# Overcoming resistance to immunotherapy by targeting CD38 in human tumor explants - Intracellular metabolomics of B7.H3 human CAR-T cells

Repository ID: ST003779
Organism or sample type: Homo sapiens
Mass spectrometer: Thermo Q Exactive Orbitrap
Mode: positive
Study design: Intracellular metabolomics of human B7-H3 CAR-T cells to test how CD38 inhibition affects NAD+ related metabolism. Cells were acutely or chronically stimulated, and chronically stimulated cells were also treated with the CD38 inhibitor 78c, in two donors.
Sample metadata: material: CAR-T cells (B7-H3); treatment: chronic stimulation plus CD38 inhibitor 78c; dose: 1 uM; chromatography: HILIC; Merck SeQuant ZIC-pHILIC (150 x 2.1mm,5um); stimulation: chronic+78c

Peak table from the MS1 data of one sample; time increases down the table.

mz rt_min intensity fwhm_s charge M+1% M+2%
630.071 10.33 2.9e5 10 - - -
103.039 10.33 2.4e5 22 - - -
190.119 10.35 5.6e5 19 - - -
198.040 10.35 3.2e5 13 - - -
166.052 10.35 2.6e5 14 - - -
252.048 10.35 2.4e5 12 - - -
320.109 10.37 1.1e6 16 1 16 -
245.077 10.37 3.6e5 37 - - -
166.079 10.39 1.6e6 10 - - -
166.083 10.39 3.9e5 10 - - -
303.082 10.41 1.9e6 15 1 13 -
144.982 10.41 1.6e6 172 - - -
166.082 10.41 8.5e5 15 - - -
146.981 10.41 7.7e5 169 - - -
212.056 10.41 5.6e5 13 - - -
166.129 10.41 4.4e5 9 - - -
212.104 10.41 4.2e5 19 - - -
138.055 10.41 2.7e5 19 - - -
189.124 10.41 2.7e5 132 - - -
182.045 10.41 2.5e5 22 - - -
190.098 10.41 2.3e5 41 - - -
244.093 10.43 1.2e6 15 1 10 -
386.120 10.43 4.2e5 12 - - -
259.056 10.43 3.1e5 9 - - -
198.113 10.43 2.6e5 256 - - -
74.097 10.44 6.7e5 444 - - -
257.077 10.44 5.2e5 15 - - -
320.061 10.44 2.6e5 24 - - -
255.009 10.46 1.1e6 24 - - -
191.067 10.46 9.5e5 15 - - -
258.061 10.46 7.4e5 14 - - -
174.998 10.46 6.9e5 26 - - -
173.056 10.46 3.7e5 15 - - -
289.067 10.46 3.5e5 10 - - -
360.102 10.46 2.8e5 28 - - -
144.987 10.46 2.6e5 29 - - -
351.044 10.48 1.1e6 9 - - -
329.062 10.48 9.3e5 12 1 14 -
210.061 10.50 2.1e6 14 - - -
192.051 10.50 1.4e6 15 1 7 -
285.072 10.50 1.0e6 10 1 14 -
278.087 10.50 6.1e5 16 - - -
292.114 10.50 4.8e5 21 - - -
236.998 10.50 3.6e5 28 - - -
451.008 10.50 3.5e5 26 - - -
332.045 10.50 3.0e5 15 - - -
469.018 10.50 2.9e5 20 - - -
236.077 10.52 5.0e5 23 - - -
174.040 10.52 3.9e5 17 - - -
338.120 10.54 1.8e6 19 - - -
233.027 10.54 8.3e5 13 - - -
242.066 10.54 2.7e5 19 - - -
169.134 10.54 2.5e5 528 - - -
271.027 10.56 1.6e6 13 - - -
172.108 10.56 1.3e6 26 1 10 -
248.042 10.56 9.6e5 10 - - -
216.098 10.56 3.6e5 21 - - -
250.045 10.56 3.3e5 9 - - -
264.072 10.56 3.2e5 16 - - -
263.013 10.56 3.0e5 13 - - -
287.001 10.56 2.9e5 14 - - -
235.093 10.56 2.4e5 30 - - -
282.072 10.56 2.4e5 15 - - -
251.041 10.58 1.6e6 12 - - -
228.098 10.58 1.4e6 30 1 11 -
291.082 10.58 6.3e5 13 - - -
164.056 10.58 4.5e5 10 - - -
296.098 10.58 4.4e5 24 - - -
428.084 10.58 3.6e5 14 - - -
446.095 10.58 3.1e5 13 - - -
231.011 10.58 3.0e5 10 - - -
218.066 10.58 2.3e5 27 - - -
127.050 10.62 8.1e5 19 - - -
171.040 10.62 3.8e5 12 - - -
244.045 10.62 3.2e5 10 - - -
142.027 10.64 7.3e5 13 - - -
393.114 10.64 2.6e5 12 - - -
268.103 10.64 2.4e5 23 - - -
164.009 10.64 2.4e5 13 - - -
201.051 10.66 4.9e5 11 - - -
156.987 10.66 3.5e5 29 - - -
284.135 10.73 2.3e5 12 - - -
247.140 10.75 9.2e5 12 - - -
145.061 10.75 7.0e5 9 - - -
146.045 10.75 7.0e5 11 - - -
230.134 10.75 3.4e5 12 - - -
766.624 10.75 2.9e5 36 - - -
198.088 10.75 2.5e5 13 - - -
186.160 10.75 2.4e5 74 - - -
195.040 10.75 2.4e5 9 - - -
260.197 10.77 1.7e6 15 1 12 -
161.056 10.77 3.7e5 12 - - -
218.004 10.77 2.6e5 8 - - -
294.130 10.77 2.5e5 23 - - -
220.093 10.77 2.3e5 20 - - -
361.086 10.79 3.1e5 18 - - -
335.074 10.81 2.3e5 12 - - -
273.072 10.83 4.8e5 15 - - -
230.027 10.83 3.2e5 13 - - -
339.104 10.85 1.6e6 32 1 13 -
236.124 10.85 7.9e5 16 - - -
364.099 10.85 5.6e5 16 1 14 -
711.865 10.85 2.4e5 9 - - -
212.104 10.87 2.2e5 26 - - -
203.053 10.89 9.7e5 11 - - -
231.117 10.89 5.8e5 22 - - -
261.121 10.89 4.9e5 33 - - -
244.079 10.89 2.7e5 13 - - -
143.082 10.89 2.7e5 66 - - -
369.054 10.91 1.8e6 12 1 12 -
319.077 10.91 3.5e5 12 - - -
289.067 10.91 3.3e5 12 - - -
710.036 10.91 3.1e5 11 - - -
706.513 10.95 2.8e5 34 - - -
711.937 10.95 2.4e5 32 - - -
529.971 10.97 1.6e6 16 1 25 19
571.000 10.97 1.1e6 14 1 28 16
617.949 10.97 1.0e6 29 - - -
529.989 10.97 5.5e5 13 - - -
128.954 10.97 4.2e5 27 - - -
376.135 10.97 2.6e5 23 - - -
617.824 10.99 7.7e5 33 2 71 -
705.940 10.99 5.0e5 34 - - -
551.954 10.99 3.2e5 14 - - -
766.854 10.99 2.7e5 13 - - -
706.084 11.03 5.5e5 30 - - -
706.227 11.03 5.3e5 29 - - -
766.778 11.03 3.7e5 24 - - -
823.597 11.03 2.8e5 9 - - -
618.074 11.05 1.0e6 30 - - -
618.200 11.05 6.8e5 28 - - -
202.119 11.05 3.8e5 36 - - -
428.037 11.05 2.7e5 29 - - -
712.008 11.05 2.5e5 47 - - -
348.070 11.07 8.3e5 33 1 15 -
318.093 11.07 7.8e5 16 - - -
288.083 11.07 6.6e5 14 - - -
706.370 11.07 5.7e5 11 - - -
618.450 11.07 2.6e5 33 - - -
706.656 11.07 2.6e5 22 - - -
340.088 11.09 2.1e6 21 1 13 3
261.072 11.09 1.8e6 10 1 10 4
337.088 11.09 5.0e5 51 - - -
430.110 11.09 2.6e5 32 - - -
229.046 11.11 3.2e5 10 - - -
228.050 11.13 3.6e5 10 - - -
282.082 11.13 2.5e5 14 - - -
231.061 11.14 1.3e6 9 1 10 -
314.108 11.14 7.8e5 12 - - -
274.056 11.16 1.7e6 10 1 12 -
405.010 11.16 4.9e5 13 - - -
193.134 11.16 2.5e5 386 - - -
363.056 11.16 2.4e5 15 - - -
365.083 11.18 1.9e6 14 1 14 -
231.011 11.18 1.1e6 14 - - -
617.698 11.18 3.7e5 39 - - -
584.090 11.18 3.5e5 13 - - -
469.002 11.18 3.1e5 13 - - -
200.056 11.18 3.1e5 14 - - -
294.082 11.18 2.6e5 16 - - -
252.993 11.22 2.1e6 27 - - -
210.061 11.22 1.8e6 10 1 6 -
291.082 11.22 7.9e5 13 1 14 -
481.124 11.22 4.8e5 13 - - -
112.087 11.22 4.3e5 35 - - -
387.065 11.22 3.4e5 17 - - -
226.056 11.22 2.9e5 9 - - -
218.066 11.22 2.7e5 24 - - -
206.114 11.24 1.9e6 32 - - -
366.097 11.24 4.7e5 10 - - -
766.700 11.24 2.7e5 49 - - -
175.144 11.24 2.7e5 14 - - -
484.129 11.24 2.5e5 16 - - -
369.101 11.26 6.5e5 10 - - -
268.967 11.26 3.7e5 21 - - -
246.985 11.26 2.6e5 15 - - -
181.009 11.28 1.3e6 40 - - -
482.998 11.28 7.3e5 20 1 15 -
362.070 11.28 5.6e5 14 - - -
317.062 11.28 4.9e5 12 - - -
321.093 11.28 4.8e5 17 - - -
291.130 11.28 4.3e5 10 - - -
356.967 11.28 3.5e5 43 - - -
434.944 11.28 2.3e5 35 - - -
292.114 11.30 6.1e5 22 1 13 -
233.125 11.30 2.4e5 13 - - -
335.072 11.32 6.0e5 12 1 14 -
207.061 11.32 5.8e5 20 - - -
203.151 11.38 1.2e6 16 - - -
258.061 11.38 9.5e5 12 1 13 -
280.043 11.40 2.3e5 11 - - -
434.107 11.46 8.4e5 12 1 10 -
247.056 11.46 7.7e5 12 1 10 -
431.103 11.46 3.5e5 12 - - -
276.119 11.48 3.6e5 16 - - -
274.975 11.49 3.2e5 34 - - -
242.642 11.51 6.2e5 14 2 25 -
277.103 11.53 1.1e6 12 1 14 -
411.111 11.53 7.2e5 13 - - -
273.072 11.53 5.5e5 11 - - -
